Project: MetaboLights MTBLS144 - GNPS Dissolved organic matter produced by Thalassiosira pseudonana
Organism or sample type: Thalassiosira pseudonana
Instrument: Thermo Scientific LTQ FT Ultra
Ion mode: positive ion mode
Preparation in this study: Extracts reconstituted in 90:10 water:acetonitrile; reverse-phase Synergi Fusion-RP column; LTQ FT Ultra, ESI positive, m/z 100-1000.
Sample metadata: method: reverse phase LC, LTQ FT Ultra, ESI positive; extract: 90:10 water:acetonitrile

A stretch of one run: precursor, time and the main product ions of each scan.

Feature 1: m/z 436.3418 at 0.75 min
strong (>30%): 391.058
medium (5-30%): 149.029 278.950

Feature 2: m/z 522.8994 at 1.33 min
strong (>30%): 272.822 340.745 386.854 454.745
medium (5-30%): 318.881
weak (<5%): 204.972

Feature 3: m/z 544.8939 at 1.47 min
strong (>30%): 408.742
medium (5-30%): 226.923 272.929 476.730
weak (<5%): 340.770

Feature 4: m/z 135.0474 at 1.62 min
strong (>30%): 63.091
medium (5-30%): 73.125

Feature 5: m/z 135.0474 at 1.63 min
strong (>30%): 63.093 73.073

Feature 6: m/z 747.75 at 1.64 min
strong (>30%): 532.112 532.666 533.231 560.522 562.456 583.214 583.843 584.374 584.992 585.709 586.357 586.935 587.675 689.225

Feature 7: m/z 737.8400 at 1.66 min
strong (>30%): 466.994 468.567 469.454 471.045 524.953 550.543 552.503 554.592 576.109 618.710 620.403 630.702 682.433 691.721

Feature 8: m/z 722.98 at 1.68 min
strong (>30%): 347.686 349.381 449.976 452.048 456.118 502.555 504.454 505.923 506.708 507.392 508.258 559.660 560.303 561.310

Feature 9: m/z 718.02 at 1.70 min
strong (>30%): 342.388 394.441 397.232 446.928 449.113 449.948 450.764 498.267 499.872 501.352 502.184 502.769 503.379 504.300

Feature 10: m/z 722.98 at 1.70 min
strong (>30%): 401.880 450.743 452.972 455.391 502.804 503.396 504.870 505.737 506.584 507.742 508.275 509.520 560.849 563.221

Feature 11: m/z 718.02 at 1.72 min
strong (>30%): 446.496 447.239 448.426 449.169 449.919 497.535 498.732 499.382 500.050 501.218 501.943 502.506 503.158 503.839

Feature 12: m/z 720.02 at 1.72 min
strong (>30%): 396.971 448.053 449.295 449.822 450.891 451.496 500.388 501.185 501.814 502.553 503.195 504.122 504.709 505.326
